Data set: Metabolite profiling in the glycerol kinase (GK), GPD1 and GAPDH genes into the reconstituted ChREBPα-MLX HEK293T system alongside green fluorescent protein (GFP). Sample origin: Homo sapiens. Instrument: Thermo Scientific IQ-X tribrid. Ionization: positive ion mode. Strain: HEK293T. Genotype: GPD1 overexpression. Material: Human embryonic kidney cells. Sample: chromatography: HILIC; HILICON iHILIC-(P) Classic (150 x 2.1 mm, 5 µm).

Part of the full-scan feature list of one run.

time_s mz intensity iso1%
245 260.124 7.5e4 -
245 250.129 7.3e4 -
245 176.128 5.6e4 -
245 284.331 4.1e4 -
245 206.103 3.8e4 -
246 158.081 5.5e5 8
246 137.046 5.3e5 7
246 126.066 3.0e5 -
246 274.165 1.9e5 13
246 98.071 1.9e5 -
246 242.114 1.0e5 -
246 210.076 4.0e4 -
248 239.095 3.2e5 -
248 342.170 2.2e5 15
248 201.124 1.4e5 15
248 195.113 7.0e4 -
249 499.187 5.8e5 20
249 737.286 4.2e5 26
249 132.102 3.6e5 -
249 715.304 3.5e5 34
249 753.260 3.1e5 35
249 242.105 2.0e5 -
249 975.384 1.7e5 33
249 239.088 1.2e5 -
249 409.212 9.6e4 -
249 991.358 6.2e4 57
249 566.238 4.8e4 -
249 260.150 4.7e4 -
249 219.080 4.5e4 -
249 234.134 4.3e4 -
249 119.300 3.4e4 -
251 192.069 2.6e5 -
251 162.113 1.9e5 -
251 227.114 1.1e5 -
251 953.402 8.2e4 56
251 297.160 7.3e4 -
251 408.198 4.1e4 -
251 161.092 4.0e4 -
251 129.102 3.8e4 -
251 491.192 3.4e4 -
252 275.106 4.8e5 13
252 266.056 3.1e5 8
252 450.194 2.4e5 20
252 86.060 2.3e5 -
252 400.220 1.4e5 -
252 404.172 8.5e4 -
252 131.118 8.2e4 -
252 132.066 7.3e4 -
252 112.087 6.9e4 -
252 167.070 5.5e4 -
252 276.102 5.0e4 -
252 245.150 5.0e4 -
252 259.093 4.2e4 -
252 232.041 4.0e4 -
252 314.171 3.8e4 -
252 174.113 3.3e4 -
254 466.198 4.3e5 18
254 120.066 2.8e5 -
254 250.082 2.4e5 9
254 221.092 1.8e5 -
254 275.160 1.7e5 -
254 226.180 1.6e5 12
254 330.060 1.1e5 -
254 152.032 1.0e5 -
254 260.186 9.1e4 17
254 306.077 8.7e4 -
254 175.108 8.1e4 -
254 309.145 7.9e4 -
254 168.006 7.5e4 -
254 568.159 6.4e4 -
254 170.093 6.3e4 -
254 154.086 5.7e4 -
254 291.049 5.4e4 -
254 318.167 4.5e4 -
254 248.150 4.1e4 -
254 222.080 3.6e4 -
254 305.171 3.5e4 -
254 210.113 3.5e4 -
255 190.108 4.3e5 10
255 186.088 1.1e5 -
255 176.092 1.1e5 -
255 203.082 7.4e4 -
255 229.096 6.2e4 -
255 292.139 4.8e4 -
255 288.156 4.4e4 -
255 208.100 4.2e4 -
255 226.108 4.0e4 -
255 182.093 3.6e4 -
255 210.088 3.6e4 -
255 133.105 3.5e4 -
255 293.117 3.4e4 -
257 298.115 2.2e5 13
257 152.057 2.1e5 -
257 532.254 2.0e5 23
257 309.091 1.4e5 -
257 274.140 3.5e4 -
258 276.181 3.5e5 15
258 158.109 1.8e5 -
258 228.110 7.0e4 -
258 268.118 5.5e4 -
258 150.113 3.5e4 -
258 346.112 3.5e4 -
260 274.092 2.9e5 -
260 292.103 2.0e5 -
260 226.083 1.6e5 -
260 324.130 1.4e5 -
260 191.103 7.3e4 -
260 208.064 6.0e4 -
261 315.228 2.8e5 20
261 362.086 1.3e5 -
261 169.097 7.5e4 -
261 110.071 4.5e4 -
263 159.115 8.8e4 -
264 384.177 4.3e5 -
264 102.128 3.6e5 -
264 100.112 2.9e5 -
264 208.170 2.1e5 -
264 479.179 2.1e5 -
264 147.077 1.6e5 -
264 106.050 1.5e5 -
264 148.061 1.4e5 -
264 220.095 1.4e5 -
264 436.187 1.4e5 -
264 341.183 1.0e5 -
264 230.104 8.7e4 -
264 133.080 8.7e4 -
266 146.118 5.0e5 -
266 83.060 4.0e5 -
266 375.250 2.8e5 -
266 218.155 2.6e5 -
266 253.130 1.6e5 -
266 455.218 1.4e5 -
266 517.158 1.3e5 -
266 295.129 1.1e5 -
266 260.150 1.0e5 -
266 425.207 9.5e4 -
266 371.317 8.8e4 -
266 142.086 6.9e4 -
267 219.137 4.3e5 -
267 85.029 3.4e5 -
267 148.076 1.8e5 -
267 536.197 6.6e4 -
269 212.074 1.8e5 -
269 118.065 1.8e5 -
269 91.055 1.4e5 -
269 268.134 1.3e5 -
269 261.145 1.1e5 -
269 311.128 5.9e4 -
270 107.049 6.0e5 -
270 159.065 4.1e5 -
270 379.165 1.8e5 -
270 166.652 1.6e5 -
270 165.524 1.4e5 -
270 190.087 1.2e5 -
270 237.091 9.5e4 -
270 332.146 7.1e4 -
272 93.070 9.8e4 -
272 404.218 7.0e4 -
273 172.061 6.1e5 -
273 227.043 2.9e5 -
273 121.078 2.7e5 -
273 166.102 2.1e5 -
273 234.098 1.6e5 -
273 171.076 1.6e5 -
273 139.098 1.2e5 -
273 211.069 1.1e5 -
273 129.066 9.2e4 -
273 297.160 8.4e4 -
273 79.054 5.7e4 -
275 241.155 6.5e5 16
275 176.038 9.4e4 -
276 275.106 8.4e4 -
278 114.055 1.2e5 -
278 164.057 4.5e4 -
279 227.139 2.3e5 15
279 203.103 1.4e5 -
279 461.255 1.3e5 -
279 226.180 9.0e4 -
279 260.186 6.2e4 -
279 112.087 5.9e4 -
279 371.316 5.9e4 -
279 228.089 5.4e4 -
279 400.245 4.9e4 -
279 263.084 4.5e4 -
279 239.149 4.2e4 -
279 200.184 3.8e4 -
279 76.039 3.8e4 -
279 365.208 3.4e4 -
281 88.076 2.7e5 -
281 312.112 2.6e5 14
281 205.082 1.7e5 -
281 243.038 8.4e4 -
281 713.372 7.9e4 37
281 292.103 7.0e4 -
281 267.109 6.4e4 -
281 169.097 6.1e4 -
281 252.123 5.5e4 -
281 240.124 4.8e4 -
281 131.118 4.8e4 -
281 290.241 3.8e4 -
281 132.066 3.7e4 -
281 188.111 3.7e4 -
281 138.066 3.4e4 -
281 186.088 3.4e4 -
281 383.219 3.2e4 -
282 214.091 1.6e5 -
282 250.082 1.2e5 -
282 172.153 8.2e4 -
282 210.113 7.5e4 -
282 239.139 7.2e4 -
282 227.064 5.7e4 -
282 164.074 4.3e4 -
284 112.054 1.0e5 -
284 228.111 7.3e4 -
284 157.097 3.6e4 -
285 466.198 6.5e5 22
285 219.171 2.0e5 -
285 113.048 1.3e5 -
285 95.024 5.9e4 -
285 413.142 5.6e4 -
285 243.171 4.8e4 -
285 144.096 4.3e4 -
285 331.097 3.6e4 -
287 201.124 5.5e5 12
287 172.097 2.3e5 11
287 88.112 1.4e5 -
287 112.052 1.2e5 -
287 151.144 1.1e5 -
287 111.055 1.1e5 16
287 228.113 6.7e4 -
287 341.157 4.7e4 -
288 123.055 5.8e5 -
288 326.147 4.1e5 14
288 102.128 3.0e5 10
288 148.061 1.2e5 -
288 230.104 1.0e5 -
288 285.120 9.5e4 -
288 194.154 9.2e4 -
288 189.124 9.0e4 -
288 158.154 8.3e4 -
288 192.033 8.2e4 -
288 202.180 8.2e4 -
288 182.191 7.1e4 -
288 120.102 5.7e4 -
288 306.264 5.0e4 -
288 162.113 4.3e4 -
288 839.463 4.3e4 -
288 147.113 3.9e4 -
288 439.187 3.4e4 -
288 127.087 3.4e4 -
288 194.104 3.4e4 -
290 152.071 6.4e5 8
290 168.066 2.5e5 12
290 120.066 2.3e5 -
290 102.055 1.1e5 -
290 207.124 1.0e5 -
290 212.165 8.4e4 -
290 216.098 8.1e4 -
290 228.086 7.7e4 -
290 231.171 6.8e4 -
290 174.076 6.4e4 -
290 165.114 5.9e4 -
290 322.162 5.0e4 -
290 162.022 4.0e4 -
290 121.966 3.8e4 -
290 188.056 3.7e4 -
290 485.200 3.6e4 -
290 150.059 3.6e4 -
290 100.076 3.2e4 -
291 280.139 3.9e5 13
291 186.113 3.0e5 13
291 258.109 2.8e5 -
291 174.113 1.9e5 -
291 160.097 1.8e5 -
291 342.170 1.6e5 13
291 126.066 1.4e5 -
291 102.091 1.3e5 -
291 150.055 1.1e5 -
291 262.129 9.5e4 -
291 306.077 8.2e4 -
291 221.102 7.3e4 -
291 310.177 6.9e4 -
291 284.161 5.5e4 -
291 234.077 5.4e4 -
291 196.097 4.6e4 -
291 362.086 3.5e4 -
293 194.048 5.6e5 -
293 180.102 3.5e5 10
293 139.050 2.7e5 -
293 322.107 2.2e5 14
293 198.059 1.0e5 -
293 106.050 8.5e4 -
293 146.027 7.5e4 -
293 195.123 7.0e4 -
293 220.095 5.3e4 -
293 601.335 4.7e4 -
293 115.087 4.0e4 -
293 158.027 3.8e4 -
293 246.109 3.7e4 -
293 496.208 3.5e4 -
293 236.150 3.4e4 -
294 213.124 2.3e5 12
294 246.124 1.9e5 -
294 84.081 1.1e5 -
294 133.043 6.8e4 -
294 514.313 5.9e4 -
294 219.110 5.8e4 -
294 370.234 5.5e4 -
294 170.093 3.7e4 -
296 129.102 2.2e5 -
296 256.097 1.5e5 -
298 298.115 8.7e4 -
298 760.584 8.1e4 62
299 400.175 4.8e5 14
299 194.085 3.8e5 -
299 250.051 2.9e5 -
299 176.140 1.5e5 -
299 978.320 1.2e5 -
299 132.503 1.1e5 -
299 131.053 8.7e4 -
299 193.155 6.9e4 -
299 184.073 6.6e4 -
299 315.018 6.3e4 -
299 80.050 5.9e4 -
299 237.124 5.7e4 -
299 299.044 5.2e4 -
301 84.044 4.0e5 -
301 307.044 2.4e5 -
301 288.192 2.1e5 -
301 132.113 2.0e5 -
301 87.094 2.0e5 -
301 243.171 1.8e5 -
301 131.703 1.1e5 -
301 173.092 8.4e4 -
301 183.113 6.6e4 -
304 137.046 3.9e5 -
305 118.080 5.0e5 -
305 263.168 4.0e5 -
305 209.092 3.4e5 -
305 118.094 3.3e5 -
305 118.098 3.1e5 -
305 156.042 2.8e5 -
305 257.147 2.1e5 -
305 140.068 1.4e5 -
305 273.121 1.2e5 -
305 192.066 9.8e4 -
305 341.344 9.7e4 -
305 117.749 8.3e4 -
305 236.163 8.3e4 -
307 118.092 5.5e5 14
310 204.105 4.4e5 -
310 303.192 2.6e5 -
310 102.092 1.5e5 -
311 83.060 4.5e5 -
311 144.102 2.9e5 -
311 203.357 2.7e5 -
311 204.894 2.7e5 -
311 232.155 2.6e5 -
311 100.112 1.3e5 -
313 221.092 7.5e4 -
314 86.100 1.6e5 -
314 358.163 1.5e5 -
316 268.104 5.1e5 -
316 306.060 1.9e5 -
316 210.079 1.0e5 -
316 115.075 8.9e4 -
316 132.503 8.0e4 -
316 82.065 5.2e4 -
316 79.042 4.9e4 -
317 80.049 1.4e5 -
317 132.117 9.9e4 -
317 86.101 8.7e4 -
317 131.703 7.0e4 -
317 70.073 7.0e4 -
317 100.051 6.0e4 -
319 86.092 1.4e5 -
319 132.114 1.2e5 -
320 151.057 3.1e5 -
320 295.129 2.2e5 -
320 353.192 1.4e5 -
320 370.234 6.9e4 -
320 526.432 4.7e4 -
320 200.165 4.5e4 -
322 300.121 3.4e5 -
322 161.092 2.2e5 -
322 212.105 1.3e5 -
322 270.145 8.7e4 -
322 217.155 7.5e4 -
322 514.313 5.4e4 -
322 356.157 3.8e4 -
323 222.097 3.8e5 10
323 186.076 2.7e5 -
323 114.091 1.4e5 -
323 87.044 9.5e4 -
323 194.154 9.3e4 -
323 371.149 9.3e4 -
323 366.166 8.4e4 -
323 150.077 6.8e4 -
323 320.182 6.2e4 -
323 260.186 5.6e4 -
